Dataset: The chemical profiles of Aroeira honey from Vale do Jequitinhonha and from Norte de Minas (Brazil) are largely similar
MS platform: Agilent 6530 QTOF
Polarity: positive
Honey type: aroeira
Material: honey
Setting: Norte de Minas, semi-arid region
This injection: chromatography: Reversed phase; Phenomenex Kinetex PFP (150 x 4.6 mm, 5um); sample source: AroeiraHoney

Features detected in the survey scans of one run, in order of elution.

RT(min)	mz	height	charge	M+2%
11.43	325.272	9.9e2	-	-
11.43	223.028	9.7e2	-	-
11.43	225.015	3.7e3	-	-
11.43	302.994	3.7e3	-	-
11.43	217.035	3.0e3	-	-
11.43	265.038	2.6e3	-	-
11.43	177.993	2.3e3	-	-
11.43	389.118	2.3e3	-	-
11.43	209.009	1.5e3	-	-
11.43	249.069	1.5e3	-	-
11.43	180.992	1.4e3	-	-
11.43	287.017	1.3e3	-	-
11.43	165.054	1.1e3	-	-
11.43	150.126	1.1e3	-	-
11.43	223.063	9.7e2	-	-
11.43	353.088	9.6e2	-	-
11.44	493.226	3.4e3	1	-
11.44	240.941	2.8e3	-	-
11.44	331.107	2.1e3	-	-
11.44	348.121	1.6e3	-	-
11.44	174.090	1.5e3	-	-
11.44	160.988	1.3e3	-	-
11.44	347.164	1.3e3	-	-
11.44	425.215	1.2e3	-	-
11.44	432.155	1.1e3	-	-
11.44	268.064	1.1e3	-	-
11.45	247.130	1.7e3	-	-
11.46	273.166	2.0e3	-	-
11.46	205.082	1.8e3	-	-
11.46	235.095	1.7e3	-	-
11.46	247.127	1.4e3	-	-
11.46	325.267	1.3e3	-	-
11.46	194.117	1.0e3	-	-
11.46	162.110	1.0e3	-	-
11.47	333.153	3.0e3	-	-
11.47	425.208	1.0e3	-	-
11.48	268.061	1.3e3	-	-
11.48	170.994	1.2e3	-	-
11.48	160.073	1.2e3	-	-
11.48	126.967	1.1e3	-	-
11.49	136.110	1.1e3	-	-
11.49	253.137	1.1e3	-	-
11.50	138.099	1.2e3	-	-
11.51	349.099	4.3e3	-	-
11.51	144.043	2.6e3	-	-
11.51	230.011	1.8e3	-	-
11.51	395.200	1.4e3	-	-
11.51	155.104	1.2e3	-	-
11.51	374.146	1.0e3	-	-
11.52	163.073	2.4e3	-	-
11.52	270.085	2.2e3	-	-
11.52	149.058	1.6e3	-	-
11.52	139.110	9.7e2	-	-
11.53	283.143	3.9e3	-	-
11.53	148.111	3.5e3	-	-
11.53	381.143	2.4e3	-	-
11.53	144.099	1.2e3	-	-
11.54	335.101	3.6e3	-	-
11.54	108.079	3.0e3	-	-
11.54	288.194	2.6e3	-	-
11.54	241.941	1.7e3	-	-
11.54	136.074	1.5e3	-	-
11.54	121.098	1.4e3	-	-
11.54	350.099	1.2e3	-	-
11.54	127.072	1.1e3	-	-
11.54	310.109	1.0e3	-	-
11.54	133.061	9.6e2	-	-
11.54	331.106	2.8e3	-	-
11.54	172.038	1.4e3	-	-
11.55	384.200	3.8e3	2	-
11.55	171.148	3.1e3	-	-
11.55	377.144	1.4e3	-	-
11.55	130.121	1.1e3	-	-
11.56	235.093	2.5e3	-	-
11.56	263.153	2.2e3	-	-
11.56	282.109	1.9e3	-	-
11.56	410.174	1.5e3	-	-
11.56	392.184	1.4e3	-	-
11.56	449.792	1.3e3	-	-
11.56	352.096	1.3e3	-	-
11.56	279.088	1.2e3	-	-
11.56	149.094	1.2e3	-	-
11.56	317.192	1.1e3	-	-
11.56	147.042	1.1e3	-	-
11.56	172.076	1.1e3	-	-
11.56	122.126	1.0e3	-	-
11.56	378.146	9.7e2	-	-
11.57	315.146	3.5e3	-	-
11.57	296.128	2.6e3	-	-
11.57	353.302	1.8e3	-	-
11.57	339.227	1.6e3	-	-
11.57	124.989	1.5e3	-	-
11.57	143.062	1.3e3	-	-
11.57	300.158	1.1e3	-	-
11.57	195.066	1.1e3	-	-
11.57	110.069	1.1e3	-	-
11.58	213.077	1.9e3	-	-
11.58	433.139	1.6e3	-	-
11.58	375.135	1.2e3	-	-
11.58	286.096	1.2e3	-	-
11.58	225.147	1.2e3	-	-
11.58	295.111	1.0e3	-	-
11.59	171.100	2.9e3	-	-
11.59	325.035	2.2e3	-	-
11.59	459.126	2.0e3	-	-
11.59	453.112	1.9e3	-	-
11.59	389.111	1.8e3	-	-
11.59	365.104	1.8e3	-	-
11.59	505.208	1.7e3	1	-
11.59	240.136	1.6e3	-	-
11.59	481.112	1.6e3	-	-
11.59	641.215	1.5e3	-	-
11.59	465.141	1.4e3	-	-
11.59	336.118	1.4e3	-	-
11.59	475.094	1.4e3	-	-
11.59	271.115	1.3e3	-	-
11.59	513.138	1.2e3	-	-
11.59	693.315	1.1e3	-	-
11.59	411.172	1.1e3	-	-
11.59	414.269	4.0e3	1	-
11.59	249.040	3.5e3	-	-
11.59	185.116	3.4e3	-	-
11.59	609.260	2.8e3	1	58
11.59	407.122	2.6e3	-	-
11.59	153.021	2.6e3	-	-
11.59	153.089	2.5e3	-	-
11.59	135.078	2.5e3	-	-
11.59	157.121	2.3e3	-	-
11.59	441.296	1.9e3	-	-
11.59	481.103	1.5e3	-	-
11.59	309.089	1.3e3	-	-
11.59	443.158	1.3e3	-	-
11.59	469.082	1.2e3	-	-
11.59	478.170	1.2e3	-	-
11.59	281.136	1.2e3	-	-
11.59	381.184	1.1e3	-	-
11.59	279.120	1.0e3	-	-
11.59	207.136	1.0e3	-	-
11.59	181.052	1.0e3	-	-
11.60	387.190	3.3e3	1	36
11.60	121.063	2.5e3	-	-
11.60	231.050	1.5e3	-	-
11.61	241.121	2.4e3	-	-
11.61	253.108	1.6e3	-	-
11.61	284.052	1.5e3	-	-
11.61	321.123	1.4e3	-	-
11.61	281.098	1.1e3	-	-
11.61	167.105	9.9e2	-	-
11.62	102.126	3.0e3	-	-
11.62	641.336	1.9e3	-	-
11.62	330.122	1.7e3	-	-
11.62	277.098	1.3e3	-	-
11.62	361.114	1.3e3	-	-
11.62	332.162	1.1e3	-	-
11.62	270.116	1.1e3	-	-
11.62	489.234	1.1e3	-	-
11.63	121.049	4.1e3	-	-
11.63	229.140	3.3e3	-	-
11.63	308.089	1.8e3	-	-
11.63	251.124	1.5e3	-	-
11.63	137.057	1.5e3	-	-
11.63	391.141	9.8e2	-	-
11.64	121.027	2.7e3	-	-
11.64	279.155	1.3e3	-	-
11.64	216.122	1.0e3	-	-
11.64	181.121	9.8e2	-	-
11.64	297.111	1.6e3	-	-
11.64	150.125	1.2e3	-	-
11.64	283.083	1.1e3	-	-
11.64	311.106	1.0e3	-	-
11.65	315.155	2.9e3	-	-
11.65	137.095	1.2e3	-	-
11.65	477.821	1.1e3	-	-
11.66	107.083	3.6e3	-	-
11.66	269.099	1.5e3	-	-
11.66	348.085	1.3e3	-	-
11.66	167.031	1.3e3	-	-
11.66	179.068	1.0e3	-	-
11.67	195.095	2.3e3	-	-
11.67	109.070	1.4e3	-	-
11.67	385.149	1.3e3	-	-
11.67	265.101	1.3e3	-	-
11.67	116.974	1.1e3	-	-
11.68	191.103	2.6e3	-	-
11.68	195.091	2.6e3	-	-
11.68	224.140	2.4e3	-	-
11.68	337.118	2.2e3	-	-
11.68	217.080	2.0e3	-	-
11.68	315.108	1.1e3	-	-
11.68	347.169	1.0e3	-	-
11.69	227.124	3.5e3	-	-
11.69	261.103	2.3e3	-	-
11.69	151.109	1.8e3	-	-
11.69	133.099	1.5e3	-	-
11.69	273.176	1.5e3	-	-
11.69	257.135	1.4e3	-	-
11.69	317.109	1.3e3	-	-
11.69	412.175	1.1e3	-	-
11.69	154.122	1.0e3	-	-
11.70	537.251	3.4e3	1	-
